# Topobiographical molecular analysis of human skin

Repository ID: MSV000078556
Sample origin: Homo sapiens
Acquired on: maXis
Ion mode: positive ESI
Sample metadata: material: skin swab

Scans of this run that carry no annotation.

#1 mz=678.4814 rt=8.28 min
+++ (over 20%) | 337.104	365.135	366.141	598.485
++ (5 to 20%) | 107.965	177.114	189.082	220.918	337.168	338.105	361.230	367.139	368.145	385.255	547.855	578.299	582.465	599.496	603.452	615.338	661.419	676.448

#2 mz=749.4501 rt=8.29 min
+++ (over 20%) | 365.133	449.319	629.461	630.463	631.466	647.466	648.470	649.476
++ (5 to 20%) | 123.116	142.939	173.155	174.146	175.138	214.150	214.173	239.089	272.704	320.251	451.322	465.417	513.370	650.493

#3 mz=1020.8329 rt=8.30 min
+++ (over 20%) | 115.114	173.153	174.160	175.116	200.856	211.146	215.146	229.087	247.196	295.041	341.302	347.260	347.295	405.316	466.387	477.336	513.393	565.304	683.871	881.470	936.664	1018.541

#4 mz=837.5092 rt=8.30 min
+++ (over 20%) | 173.152	269.711	307.130	717.511	717.949	718.512	719.539	736.527	737.523	749.420
++ (5 to 20%) | 91.028	109.100	175.980	192.952	292.945	347.216	494.548	615.885	735.519	736.895	742.416	743.457

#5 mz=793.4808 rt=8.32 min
+++ (over 20%) | 139.084	143.110	285.133	292.234	299.295	327.153	342.188	365.132	366.155	395.390	405.298	521.448	629.505	673.483	674.487	675.481	692.497	693.510	693.577	779.781	791.669	791.881

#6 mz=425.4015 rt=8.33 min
+++ (over 20%) | 93.071	107.087	109.100	119.086	137.134	149.129	191.178	201.156	203.179	205.193	217.196	221.191	231.212	243.214	245.227	257.227	269.226	271.241	329.283	330.288	407.370	423.349

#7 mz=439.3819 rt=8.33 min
+++ (over 20%) | 91.051	95.087	105.074	107.087	121.103	123.123	135.117	145.101	146.107	147.117	149.057	149.095	151.119	157.105	159.115	175.116	229.171	239.150	247.165	269.228	389.246	421.353

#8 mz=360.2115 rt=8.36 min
+++ (over 20%) | 105.034	163.075	164.078
++ (5 to 20%) | 106.037
+ (up to 5%) | 215.184

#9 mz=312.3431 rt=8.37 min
+++ (over 20%) | 91.051	105.032	149.059	208.198	225.108	255.242	275.271	293.288

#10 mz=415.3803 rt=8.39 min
+++ (over 20%) | 109.108	111.119	121.064	133.104	142.078	144.092	145.100	146.102	149.017	157.100	177.095	198.143	215.178	237.150	252.138	285.173	296.248	334.362	397.349	399.342	413.298	413.379

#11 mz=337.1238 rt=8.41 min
+++ (over 20%) | 100.077	109.097	121.094	125.092	128.110	133.086	135.114	139.110	149.135	150.075	168.143	184.171	193.189	198.186	213.213	281.955	302.679	303.297	317.131	321.307	322.324	335.179

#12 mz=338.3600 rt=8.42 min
+++ (over 20%) | 184.171	226.216	282.282	303.303	304.310	321.314	322.318
++ (5 to 20%) | 97.097	109.102	128.108	137.127	142.119	149.131	163.150	191.178	198.188	209.184	212.201	221.234	240.231	268.258	299.291

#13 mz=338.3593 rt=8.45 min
+++ (over 20%) | 114.090	125.096	155.004	179.181	184.170	223.889	240.235	287.272	308.072	321.322	336.372

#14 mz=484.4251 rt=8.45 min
+++ (over 20%) | 99.042	211.134
++ (5 to 20%) | 101.063	107.971	110.136	113.058	119.049	125.065	129.057	133.101	141.112	142.118	175.117	193.122	211.103	212.134	251.151	329.227	426.264	437.354	448.315	466.379

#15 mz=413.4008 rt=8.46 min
+++ (over 20%) | 131.086	145.102	159.116	199.149	395.366	396.370	411.361
++ (5 to 20%) | 105.070	107.089	115.056	119.087	144.094	147.119	161.133	163.112	171.115	177.127	187.147	235.240	255.212	301.142	353.321

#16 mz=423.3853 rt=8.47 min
+++ (over 20%) | 119.087	121.101	147.114	159.121	193.159	201.162	205.197	217.193	219.173	231.170	259.207	259.247	273.226	327.268	328.272	339.269	365.134	406.357	421.360
++ (5 to 20%) | 133.100	205.160	314.262

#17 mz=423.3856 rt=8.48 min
+++ (over 20%) | 109.101	205.194	217.196	259.202	327.268	328.269	339.268
++ (5 to 20%) | 95.089	105.069	107.083	119.086	120.093	121.100	123.116	147.117	187.149	219.174	231.173	337.105	340.272	405.352	407.368

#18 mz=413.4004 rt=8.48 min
+++ (over 20%) | 105.072	395.367	411.358
++ (5 to 20%) | 120.095	133.101	147.124	159.116	160.121	161.130	171.115	177.125	185.137	187.146	215.179	219.171	235.238	247.237	255.209	259.205	297.269	394.363	396.375

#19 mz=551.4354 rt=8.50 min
+++ (over 20%) | 99.077	115.115	117.090	173.151	174.160	214.153	231.189	270.224	278.733	295.226	301.218	539.910	540.414	540.917	541.419	542.389	542.893	548.427	548.502	548.925	549.425	549.499

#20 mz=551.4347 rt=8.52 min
+++ (over 20%) | 117.088	173.153	231.192	298.737	359.755	539.910	540.412	540.910	542.391	542.887	543.397	548.421	548.929	549.425	549.464	549.925
++ (5 to 20%) | 115.114	243.182	387.268	427.317	444.296	545.360

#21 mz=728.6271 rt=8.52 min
+++ (over 20%) | 97.100	111.117	117.098	133.084	135.117	157.100	161.120	199.000	226.150	243.165	278.242	285.072	320.892	337.105	341.345	439.363	445.260	631.148	711.556	712.557	725.568	726.539

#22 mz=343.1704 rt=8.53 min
+++ (over 20%) | 105.034	163.075	164.078
++ (5 to 20%) | 91.053	106.037	124.047	127.988	149.095	191.141	218.069	284.307	300.295	307.231	340.385	341.268	341.317	341.387

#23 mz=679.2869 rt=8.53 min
+++ (over 20%) | 337.104	338.110	365.136	366.139
++ (5 to 20%) | 175.114	246.971	283.256	339.410	367.154	421.344	536.406	537.369	676.570
+ (up to 5%) | 269.711	286.043	364.947	367.184	532.935	554.432	597.306	614.263	642.316

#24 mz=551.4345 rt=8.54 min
+++ (over 20%) | 117.091	173.154	231.198	233.172	234.176	251.188	269.717	272.198	295.224	357.773	539.908	540.413	540.914	541.408	542.393	542.889	543.396	548.423	548.924	549.432	549.512
++ (5 to 20%) | 327.756

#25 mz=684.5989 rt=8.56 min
+++ (over 20%) | 667.532	668.541
++ (5 to 20%) | 109.100	133.087	133.101	137.107	163.139	177.112	231.196	249.126	254.236	260.148	265.160	290.161	338.100	341.330	355.082	366.136	367.140	415.253	504.369	547.450

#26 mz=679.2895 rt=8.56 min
+++ (over 20%) | 337.102	338.106	365.136	366.139
++ (5 to 20%) | 185.128	367.138
+ (up to 5%) | 105.069	135.117	147.077	217.167	267.154	291.229	296.183	302.240	353.189	390.267	623.534	675.454	676.498

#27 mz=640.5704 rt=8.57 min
+++ (over 20%) | 133.087	365.133	371.226	623.509	624.512	625.506
++ (5 to 20%) | 141.117	177.111	178.118	198.112	219.120	221.135	310.194	326.207	337.110	385.362	389.757	411.376	568.434	579.486	637.505	638.618

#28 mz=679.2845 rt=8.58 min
+++ (over 20%) | 337.104	365.137	366.139
++ (5 to 20%) | 115.076	191.122	321.263	338.110	367.141	676.593
+ (up to 5%) | 95.089	239.098	289.152	295.886	469.334	476.377

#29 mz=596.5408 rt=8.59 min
+++ (over 20%) | 327.204	579.483	580.488
++ (5 to 20%) | 107.084	112.050	112.084	123.083	131.061	141.110	155.172	155.980	169.099	177.114	203.165	255.201	293.173	313.304	408.376	425.349	491.428	514.814	577.487

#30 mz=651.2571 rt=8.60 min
+++ (over 20%) | 337.103	338.109
++ (5 to 20%) | 102.060	117.068	119.088	125.072	160.072	161.100	195.143	213.156	251.139	294.117	296.868	307.162	399.243	444.363	579.471	618.578	619.578	634.379	646.961	648.525

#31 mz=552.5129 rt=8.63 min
+++ (over 20%) | 535.454	536.463
++ (5 to 20%) | 121.101	163.113	175.135	177.109	178.129	195.123	221.016	256.101	261.185	274.039	278.212	283.174	289.240	294.171	308.219	411.358	463.399	537.455	540.499	549.878

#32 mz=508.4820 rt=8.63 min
+++ (over 20%) | 239.147	491.432	492.431
++ (5 to 20%) | 97.063	111.115	113.132	121.099	131.084	163.105	177.109	180.090	193.079	227.129	241.249	275.189	306.176	319.295	320.340	404.388	446.793	449.774	493.457

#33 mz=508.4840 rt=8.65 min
+++ (over 20%) | 133.087	239.148	491.433	492.435
++ (5 to 20%) | 95.087	107.053	127.146	134.089	175.114	183.137	184.858	185.123	193.123	221.152	240.157	253.286	447.393	473.404	491.652	492.499	493.429	506.528

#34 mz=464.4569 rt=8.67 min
+++ (over 20%) | 195.122	447.404	448.407
++ (5 to 20%) | 107.068	127.149	132.978	133.089	176.147	185.020	193.126	196.129	197.131	221.004	258.180	260.922	374.902	412.429	421.328	421.374	422.349	439.852	449.411

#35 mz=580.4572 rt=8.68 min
+++ (over 20%) | 173.152	327.753	568.932	569.937	571.900	577.452	577.949	578.449
++ (5 to 20%) | 115.110	233.178	272.189	272.702	298.739	311.221	319.249	328.217	396.360	549.425	569.434	570.448	571.908	578.512

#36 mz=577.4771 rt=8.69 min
+++ (over 20%) | 115.109	173.154	337.101	568.933	569.432	571.410	571.912
++ (5 to 20%) | 117.090	175.131	214.159	227.206	233.177	261.106	269.716	272.200	289.234	298.738	327.762	560.501	562.517	569.935	572.416

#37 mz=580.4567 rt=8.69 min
+++ (over 20%) | 117.092	231.197	568.930	569.439	569.931	571.406	571.917	577.447	577.950	578.447
++ (5 to 20%) | 115.111	123.121	173.151	243.167	260.242	330.240	397.384	427.302	560.500	570.430	572.424	578.952

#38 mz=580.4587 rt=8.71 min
+++ (over 20%) | 115.112	173.154	568.933	569.433	571.410	577.446	577.944	578.450
++ (5 to 20%) | 117.091	159.137	231.194	233.175	241.196	269.716	301.211	357.281	365.139	370.258	427.310	569.933	571.912	578.945

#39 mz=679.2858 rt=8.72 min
+++ (over 20%) | 337.106	365.136	366.139
++ (5 to 20%) | 338.108	368.137	677.526
+ (up to 5%) | 675.955

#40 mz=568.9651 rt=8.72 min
+++ (over 20%) | 115.113	117.095	173.154	175.130	231.197	233.173	243.175	251.184	269.717	270.226	272.704	298.739	327.754	328.263	347.269	385.799	552.501
++ (5 to 20%) | 241.196	270.714	281.254	311.228	553.503

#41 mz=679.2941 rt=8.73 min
+++ (over 20%) | 337.104	365.136	366.138
++ (5 to 20%) | 338.109	367.140
+ (up to 5%) | 109.066	537.424

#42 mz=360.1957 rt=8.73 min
+++ (over 20%) | 105.034	163.075
++ (5 to 20%) | 107.969	164.079

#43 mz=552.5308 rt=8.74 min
+++ (over 20%) | 262.250	263.234	264.240	272.256	277.216	280.262	295.233	296.257	298.275	314.269	527.982	534.485
++ (5 to 20%) | 109.100	181.172	183.099	281.267	295.293	299.295	315.269	326.285	511.984	535.488

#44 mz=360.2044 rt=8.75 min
+++ (over 20%) | 105.033	163.076
++ (5 to 20%) | 106.039	164.078

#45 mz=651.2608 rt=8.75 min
+++ (over 20%) | 337.104
++ (5 to 20%) | 107.086	121.099	134.122	183.134	217.189	255.226	269.256	271.022	294.174	310.288	338.109	340.113	342.887	361.196	365.138	379.245	409.373	430.383	439.360	498.855	648.487

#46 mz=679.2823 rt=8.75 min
+++ (over 20%) | 337.102	338.106	365.136	366.138
++ (5 to 20%) | 339.112	367.142	677.482
+ (up to 5%) | 121.101	593.524	663.558

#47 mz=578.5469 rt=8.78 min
+++ (over 20%) | 173.155	233.175	260.237	542.483	560.502	561.504
++ (5 to 20%) | 175.134	214.154	231.198	234.177	243.208	244.177	244.213	261.252	269.733	278.244	289.233	291.212	347.296	396.354	543.494	562.503

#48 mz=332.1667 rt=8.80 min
+++ (over 20%) | 105.032	149.060
++ (5 to 20%) | 150.065	290.347
+ (up to 5%) | 134.900	178.169	314.312	317.121

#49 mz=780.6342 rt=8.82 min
+++ (over 20%) | 365.135	366.139
++ (5 to 20%) | 115.112	173.154	185.136	216.908	255.224	258.020	291.222	293.200	300.056	331.210	337.105	385.798	465.368	471.309	691.929	717.469	776.974	777.528	778.569	778.639

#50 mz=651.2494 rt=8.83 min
+++ (over 20%) | 337.105	338.107
++ (5 to 20%) | 129.986	155.103	157.120	177.088	179.152	233.150	256.247	269.231	339.115	343.315	364.268	427.365	434.303	463.309	520.727	570.104	572.480	607.791	613.438	649.474

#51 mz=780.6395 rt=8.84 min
+++ (over 20%) | 365.137	366.136
++ (5 to 20%) | 116.074	137.056	157.122	174.160	175.130	191.136	201.126	233.095	256.230	283.264	289.237	311.239	337.104	351.285	441.292	465.366	465.409	755.137	777.554	778.561

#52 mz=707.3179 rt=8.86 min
+++ (over 20%) | 365.137
++ (5 to 20%) | 226.946	251.050	311.291	327.081	366.139	367.140	384.137	439.195	495.267	663.467
+ (up to 5%) | 141.106	304.224	664.468

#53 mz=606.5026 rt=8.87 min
+++ (over 20%) | 115.112	116.117	117.100	147.046	173.153	241.201	366.136	423.354	485.339	491.758	597.952	598.452	598.965	599.464	600.427	604.546
++ (5 to 20%) | 215.178	290.241	299.238	576.541	603.380	604.420

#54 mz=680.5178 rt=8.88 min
+++ (over 20%) | 337.105	365.136	366.136	383.142	439.203	663.452	664.458
++ (5 to 20%) | 97.098	251.048	327.078	328.083	338.109	339.110	367.139	384.139	440.205	495.262	496.271	607.389	665.465
+ (up to 5%) | 145.123	399.247

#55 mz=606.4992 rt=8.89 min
+++ (over 20%) | 115.110	117.092	173.155	174.158	175.132	231.195	233.172	243.178	270.221	327.759	365.138	597.952	598.455	598.956	600.426	600.931
++ (5 to 20%) | 269.722	272.188	298.740	299.239	487.324	601.940

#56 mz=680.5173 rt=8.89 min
+++ (over 20%) | 337.104	365.136	383.141	439.204	495.266	663.452	664.457
++ (5 to 20%) | 327.078	328.079	338.108	366.139	367.145	440.206	441.217	551.326	607.396	665.465
+ (up to 5%) | 384.142	423.375

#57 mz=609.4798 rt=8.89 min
+++ (over 20%) | 173.155	423.362	597.954	598.453	598.960	600.434	606.470	606.968	607.471	607.967
++ (5 to 20%) | 115.076	115.111	174.158	175.136	231.194	289.234	295.225	365.138	405.359	424.367	445.308	600.930

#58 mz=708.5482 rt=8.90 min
+++ (over 20%) | 365.136	366.138
++ (5 to 20%) | 147.118	327.078	367.143	383.141	439.204	440.212	495.263	663.448	663.506	664.459
+ (up to 5%) | 384.143

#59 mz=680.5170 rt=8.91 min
+++ (over 20%) | 327.077	337.104	365.136	383.139	439.202	495.264	663.452	664.454
++ (5 to 20%) | 251.048	328.079	338.107	339.108	366.140	384.146	440.203	551.321	607.388	665.454	666.456
+ (up to 5%) | 367.142	441.209	496.263

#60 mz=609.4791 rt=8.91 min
+++ (over 20%) | 173.152	597.953	598.454	606.467	606.968	607.466	607.970
++ (5 to 20%) | 115.113	117.090	175.134	231.196	243.176	269.717	289.235	298.741	299.239	328.747	369.264	371.238	598.961	599.458	600.429
